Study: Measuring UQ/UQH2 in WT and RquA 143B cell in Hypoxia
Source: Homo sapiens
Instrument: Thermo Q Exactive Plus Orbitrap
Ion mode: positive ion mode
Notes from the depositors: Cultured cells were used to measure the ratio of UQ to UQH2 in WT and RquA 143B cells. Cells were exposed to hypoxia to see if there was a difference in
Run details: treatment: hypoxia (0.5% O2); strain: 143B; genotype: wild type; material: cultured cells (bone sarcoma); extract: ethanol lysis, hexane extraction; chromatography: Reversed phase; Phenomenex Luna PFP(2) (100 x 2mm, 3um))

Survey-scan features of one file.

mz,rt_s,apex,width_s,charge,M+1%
681.499,27,5.2e4,9,-,-
718.838,27,4.9e4,1,-,-
850.486,27,4.8e4,1,-,-
848.491,27,3.6e4,2,-,-
826.638,27,4.5e4,1,-,-
611.596,27,5.1e4,2,-,-
856.593,27,7.2e4,2,-,-
803.646,28,7.4e4,4,-,-
662.512,28,5.5e4,7,-,-
718.786,28,4.5e4,1,-,-
863.517,28,4.0e4,1,-,-
734.791,28,3.7e4,1,-,-
807.598,28,1.1e5,16,-,-
805.557,28,7.1e4,7,-,-
844.588,28,7.1e4,2,-,-
865.650,28,5.4e4,2,-,-
827.693,28,5.1e4,7,-,-
626.613,28,4.0e4,2,-,-
860.641,28,1.5e5,2,1,55
864.664,28,1.3e5,4,-,-
850.660,28,9.2e4,2,1,53
828.653,28,8.2e4,3,1,80
702.539,28,6.5e4,9,-,-
856.580,28,6.3e4,3,-,-
700.520,28,1.6e5,26,1,47
651.533,28,1.5e5,8,-,-
760.874,28,1.5e5,3,1,50
825.663,28,1.4e5,4,-,-
640.637,28,9.4e4,2,1,48
611.607,28,9.1e4,1,-,-
600.607,28,9.0e4,2,-,-
779.553,28,8.5e4,3,-,-
734.842,28,7.5e4,3,-,-
637.498,28,7.1e4,16,-,-
844.576,28,6.9e4,3,-,-
601.611,28,6.0e4,1,-,-
866.663,28,6.0e4,5,1,52
761.820,28,4.1e4,2,-,-
676.528,28,4.1e4,8,-,-
840.658,28,1.6e5,8,-,-
801.648,28,1.6e5,2,-,-
761.039,28,5.1e4,10,-,-
648.465,28,3.8e4,1,-,-
634.643,28,4.3e4,2,-,-
839.642,28,1.1e5,4,-,-
849.653,28,9.6e4,3,-,-
696.437,28,9.4e4,2,1,33
652.537,28,8.7e4,8,-,-
881.588,28,6.0e4,4,-,-
890.665,28,5.4e4,2,-,-
862.656,29,1.0e5,2,-,-
779.559,29,6.7e4,1,-,-
765.598,29,6.4e4,2,-,-
833.584,29,6.3e4,4,-,-
608.576,29,4.8e4,1,-,-
846.639,29,3.9e4,1,-,-
629.532,29,3.7e4,1,-,-
652.411,29,1.3e5,1,1,37
760.811,29,9.5e4,3,-,-
606.550,29,5.9e4,10,-,-
860.490,29,6.4e4,1,-,-
701.410,29,3.8e4,1,-,-
861.633,29,5.1e4,2,-,-
729.540,29,3.9e4,3,-,-
862.485,29,7.3e4,1,-,-
861.496,29,4.3e4,1,-,-
629.543,29,5.1e4,1,-,-
886.525,30,5.3e4,2,-,-
876.541,30,4.9e4,3,-,-
862.510,30,7.5e4,1,-,-
885.545,30,4.6e4,4,-,-
911.553,30,3.8e4,2,-,-
886.531,30,4.8e4,2,-,-
783.048,30,4.7e4,2,-,-
786.486,30,4.1e4,2,-,-
844.569,30,5.3e4,3,-,-
850.501,30,5.0e4,2,-,-
854.572,30,5.4e4,1,-,-
864.675,30,6.6e4,1,-,-
892.515,30,4.1e4,1,-,-
862.488,31,8.3e4,2,-,-
860.627,31,7.4e4,3,-,-
889.553,31,6.1e4,3,-,-
833.589,31,4.9e4,4,-,-
801.662,31,1.1e5,3,-,-
734.353,31,5.4e4,6,-,-
789.046,31,5.1e4,3,1,80
853.497,31,4.0e4,2,-,-
773.059,31,3.5e4,2,-,-
860.507,31,1.1e5,4,-,-
604.532,31,9.4e4,10,-,-
863.503,31,1.1e5,1,-,-
862.636,31,6.5e4,3,-,-
866.673,31,5.1e4,1,-,-
776.045,31,3.8e4,2,-,-
795.059,31,3.7e4,3,-,-
864.517,31,6.8e4,4,-,-
890.532,31,4.2e4,3,-,-
606.545,31,4.8e4,1,-,-
941.481,31,4.5e4,1,1,74
796.060,31,4.2e4,2,-,-
765.615,32,5.4e4,1,-,-
829.674,32,3.9e4,2,-,-
863.529,32,8.9e4,1,-,-
856.599,32,5.9e4,3,-,-
889.538,32,5.3e4,1,-,-
881.589,32,4.3e4,2,-,-
864.674,32,6.4e4,1,-,-
765.598,32,4.8e4,2,-,-
851.496,32,3.7e4,1,-,-
862.658,32,6.3e4,1,-,-
866.662,32,4.7e4,2,-,-
734.842,32,4.7e4,2,-,-
801.669,33,1.1e5,2,-,-
760.875,33,1.1e5,3,-,-
791.622,33,1.5e5,1,-,-
881.615,33,5.7e4,4,-,-
629.540,33,7.8e4,10,-,-
905.601,33,1.6e5,9,-,-
850.467,33,7.6e4,1,-,-
853.473,33,7.0e4,5,1,56
876.524,33,4.1e4,1,-,-
790.051,33,3.7e4,1,-,-
888.555,33,1.5e5,12,-,-
852.473,33,7.2e4,1,-,-
854.489,33,5.3e4,2,-,-
850.497,34,7.7e4,2,-,-
848.475,34,6.8e4,2,-,-
796.072,34,3.6e4,1,-,-
906.605,34,6.8e4,9,-,-
879.515,34,3.8e4,5,-,-
943.484,34,8.6e4,4,-,-
851.479,34,4.3e4,1,-,-
874.535,34,3.7e4,1,-,-
864.500,34,1.2e5,5,-,-
791.572,34,9.5e4,2,-,-
838.520,34,4.7e4,2,-,-
648.461,34,3.6e4,2,-,-
852.498,35,4.7e4,3,-,-
944.480,35,8.5e4,4,1,67
890.526,35,6.9e4,3,1,90
855.491,35,3.8e4,4,-,-
705.524,35,1.3e5,1,-,-
889.548,35,7.8e4,7,-,-
849.483,35,6.9e4,2,-,-
803.063,35,5.2e4,4,-,-
863.505,35,1.6e5,6,-,-
862.497,35,1.2e5,4,-,-
865.506,35,6.3e4,3,-,-
941.487,35,5.8e4,7,-,-
846.501,35,5.5e4,4,-,-
776.033,35,3.8e4,1,-,-
838.665,35,7.2e4,1,-,-
779.553,35,5.6e4,1,-,-
631.625,35,1.6e5,1,-,-
601.519,35,9.3e4,1,-,-
685.436,35,5.9e4,1,-,-
775.046,36,3.7e4,1,-,-
850.509,36,7.0e4,1,-,-
837.500,36,4.9e4,3,-,-
648.460,36,4.1e4,2,-,-
866.503,36,3.9e4,2,-,-
790.030,36,5.0e4,1,-,-
847.506,36,5.0e4,3,-,-
833.595,36,4.5e4,2,-,-
872.544,36,3.7e4,4,-,-
821.504,36,3.7e4,4,-,-
844.536,36,7.9e4,3,-,-
910.544,36,6.4e4,6,-,-
885.554,36,5.1e4,4,-,-
802.647,36,4.9e4,1,-,-
878.539,36,4.2e4,7,-,-
776.046,36,4.0e4,3,1,69
854.577,36,4.0e4,1,-,-
886.523,36,5.4e4,8,-,-
851.509,36,3.9e4,3,-,-
833.586,36,3.9e4,1,-,-
875.534,37,4.2e4,4,-,-
911.554,37,4.2e4,4,-,-
783.054,37,3.8e4,5,1,60
874.541,37,4.2e4,1,-,-
876.542,37,7.1e4,7,1,70
803.055,37,5.0e4,5,1,69
853.492,37,4.7e4,4,-,-
860.643,37,4.0e4,3,-,-
861.493,37,7.6e4,4,-,-
789.050,37,6.5e4,9,-,-
782.056,37,5.6e4,4,-,-
890.539,37,3.9e4,2,-,-
848.509,37,5.1e4,1,-,-
734.844,37,4.7e4,4,-,-
862.643,37,4.4e4,3,-,-
874.553,37,4.0e4,1,-,-
795.064,38,3.8e4,4,-,-
790.054,38,3.7e4,3,-,-
864.655,38,4.4e4,3,-,-
803.531,38,3.6e4,3,-,-
861.514,38,7.0e4,1,-,-
801.662,38,8.2e4,1,-,-
606.553,38,4.4e4,8,-,-
865.525,38,3.9e4,2,-,-
845.542,38,5.3e4,3,-,-
783.050,38,5.2e4,5,-,-
846.507,38,5.5e4,2,-,-
759.060,38,4.4e4,5,-,-
802.664,38,7.8e4,5,-,-
761.215,38,4.0e4,4,-,-
700.527,39,9.5e4,8,-,-
819.605,39,8.4e4,1,-,-
864.675,39,6.6e4,1,-,-
734.354,39,6.3e4,3,-,-
833.590,39,5.3e4,5,-,-
860.634,39,4.8e4,1,-,-
847.520,39,4.6e4,7,-,-
647.456,39,1.4e5,0,1,54
768.046,39,4.7e4,4,-,-
839.649,39,6.4e4,3,-,-
857.581,39,5.0e4,3,-,-
794.065,39,4.9e4,4,-,-
864.672,40,5.9e4,1,-,-
866.665,40,4.0e4,6,-,-
805.546,40,5.1e4,2,-,-
860.634,40,4.7e4,1,-,-
601.520,40,1.4e5,0,-,-
685.437,40,9.6e4,1,-,-
782.048,40,4.2e4,1,-,-
840.666,40,1.0e5,8,-,-
865.655,40,4.6e4,3,-,-
801.652,40,1.2e5,2,-,-
825.672,40,8.2e4,7,-,-
761.362,40,7.1e4,9,-,-
846.521,40,5.3e4,3,-,-
803.643,40,4.2e4,4,-,-
848.507,40,4.4e4,1,1,75
851.494,40,4.2e4,1,-,-
776.043,41,4.6e4,6,-,-
848.672,41,7.7e4,3,-,-
734.353,41,6.7e4,5,-,-
794.072,41,3.7e4,1,-,-
807.584,41,9.7e4,1,-,-
845.536,41,6.6e4,2,-,-
803.649,41,3.8e4,1,-,-
864.672,41,6.0e4,1,-,-
850.494,41,5.0e4,4,-,-
768.047,41,4.9e4,5,-,-
790.050,41,3.5e4,2,-,-
701.407,41,5.8e4,0,-,-
818.588,41,1.4e5,1,-,-
863.528,42,6.3e4,1,-,-
774.055,42,4.0e4,3,-,-
797.059,42,3.6e4,2,-,-
781.052,42,6.8e4,9,-,-
767.052,42,6.2e4,8,-,-
765.598,42,7.3e4,4,-,-
874.550,42,4.5e4,1,-,-
787.070,42,4.4e4,5,-,-
780.057,42,8.4e4,4,-,-
794.064,42,6.3e4,4,-,-
786.486,42,4.5e4,2,-,-
851.504,42,4.0e4,1,-,-
839.660,42,6.7e4,2,-,-
788.053,42,6.9e4,9,-,-
872.548,42,4.4e4,6,-,-
791.645,42,1.5e5,5,-,-
802.661,42,9.4e4,2,-,-
761.302,42,8.7e4,9,-,-
848.649,42,7.0e4,3,-,-
805.556,42,6.5e4,3,-,-
889.549,42,6.4e4,3,-,-
760.217,42,6.3e4,15,-,-
876.543,42,5.5e4,1,-,-
796.059,42,5.2e4,1,-,-
850.663,42,4.8e4,7,-,-
827.696,42,4.8e4,8,-,-
779.557,42,1.3e5,7,-,-
734.300,42,7.0e4,9,-,-
802.066,42,5.7e4,5,-,-
846.512,42,5.5e4,2,-,-
662.513,42,5.5e4,7,-,-
803.650,42,4.6e4,1,-,-
852.490,42,4.6e4,2,-,-
839.644,43,5.6e4,1,-,-
857.586,43,5.8e4,4,-,-
906.595,43,4.9e4,5,-,-
862.514,43,6.8e4,5,-,-
761.215,43,4.2e4,3,-,-
723.602,43,6.7e4,9,-,-
773.065,43,5.2e4,7,-,-
759.058,43,4.1e4,3,-,-
860.489,43,1.5e5,9,1,66
760.875,43,1.4e5,8,1,45
801.653,43,9.6e4,1,-,-
864.673,43,7.4e4,2,-,-
734.843,43,6.2e4,6,-,-
653.548,43,5.3e4,5,1,41
870.550,43,4.6e4,2,-,-
801.059,43,4.5e4,4,-,-
772.066,43,4.2e4,2,-,-
809.066,43,4.0e4,1,-,-
824.659,43,1.5e5,8,-,-
844.534,43,1.4e5,7,-,-
881.591,43,5.3e4,8,-,-
760.053,43,5.0e4,8,-,-
849.663,43,4.3e4,2,-,-
765.591,43,6.2e4,1,-,-
793.061,43,3.7e4,3,-,-
941.491,44,3.9e4,3,-,-
772.077,44,5.9e4,1,-,-
839.674,44,5.7e4,1,-,-
775.040,44,5.8e4,7,-,-
789.069,44,5.4e4,1,-,-
861.519,44,6.3e4,3,-,-
862.635,44,6.1e4,2,-,-
786.093,44,4.3e4,2,-,-
782.060,44,4.1e4,4,-,-
842.588,44,4.1e4,1,-,-
911.558,44,5.8e4,1,-,-
870.538,44,4.4e4,2,-,-
819.610,44,1.2e5,17,-,-
840.511,44,9.3e4,1,-,-
857.584,44,6.7e4,4,-,-
795.070,44,6.0e4,2,-,-
762.055,44,5.0e4,1,-,-
805.566,44,4.9e4,1,-,-
770.062,44,1.3e5,1,-,-
776.076,44,1.1e5,4,-,-
828.544,44,5.9e4,2,-,-
798.096,44,4.8e4,2,-,-
785.076,44,3.9e4,5,-,-
647.459,45,1.3e5,1,1,51
681.487,45,3.8e4,1,-,-
685.434,45,6.4e4,2,-,-
802.545,45,1.0e5,2,-,-
859.589,45,7.0e4,2,-,-
771.056,45,4.1e4,2,-,-
797.084,45,1.4e5,4,-,-
856.591,45,1.2e5,53,-,-
911.551,45,9.2e4,4,-,-
838.552,45,7.5e4,2,-,-
762.046,45,6.2e4,1,-,-
844.604,45,5.9e4,1,-,-
898.559,45,5.7e4,1,-,-
862.609,45,5.5e4,1,-,-
921.553,45,5.2e4,3,-,-
841.538,45,4.8e4,1,-,-
996.484,45,4.6e4,2,-,-
658.479,45,4.6e4,3,1,44
700.490,45,1.6e5,4,1,43
802.081,45,4.7e4,3,-,-
811.095,45,4.1e4,2,-,-
831.065,45,3.7e4,3,-,-
932.534,45,1.3e5,3,-,-
972.495,45,9.9e4,2,-,-
645.835,45,4.4e4,1,-,-
898.798,45,4.9e4,1,-,-
678.900,45,4.7e4,2,-,-
798.083,45,3.7e4,1,-,-
760.817,45,1.5e5,2,-,-
864.586,45,1.3e5,2,1,46
626.847,45,9.5e4,2,-,-
964.786,45,8.9e4,1,-,-
832.818,45,7.0e4,1,1,24
908.516,45,6.9e4,4,-,-
929.505,45,4.8e4,3,-,-
948.512,45,4.7e4,2,1,70
940.824,45,4.5e4,1,-,-
736.856,45,4.3e4,1,-,-
829.566,45,4.1e4,3,-,-
646.832,45,4.1e4,2,-,-
668.870,45,3.9e4,1,-,-
628.860,46,1.7e5,2,1,18
904.579,46,1.7e5,2,-,-
893.529,46,1.4e5,3,-,-
817.572,46,1.3e5,4,-,-
828.810,46,1.3e5,1,1,13
780.799,46,1.2e5,1,-,-
696.848,46,1.1e5,2,1,20
848.788,46,1.0e5,2,-,-
896.797,46,1.0e5,1,-,-
916.784,46,1.0e5,2,-,-
900.570,46,9.9e4,3,1,59
905.528,46,8.1e4,2,-,-
729.527,46,7.6e4,3,-,-
907.521,46,7.4e4,3,-,-
865.605,46,7.2e4,1,-,-
874.555,46,7.0e4,3,-,-
984.770,46,6.9e4,1,-,-
930.501,46,6.6e4,2,-,-
610.917,46,6.1e4,2,-,-
762.822,46,6.1e4,1,-,-
900.812,46,6.0e4,1,-,-
906.542,46,5.7e4,1,-,-
916.526,46,5.2e4,4,1,56
782.270,46,4.8e4,2,-,-
968.793,46,4.7e4,1,-,-
861.536,46,4.3e4,1,-,-
924.560,46,4.2e4,2,-,-
966.782,46,4.1e4,1,-,-
804.844,46,3.9e4,1,-,-
919.038,46,3.9e4,2,-,-
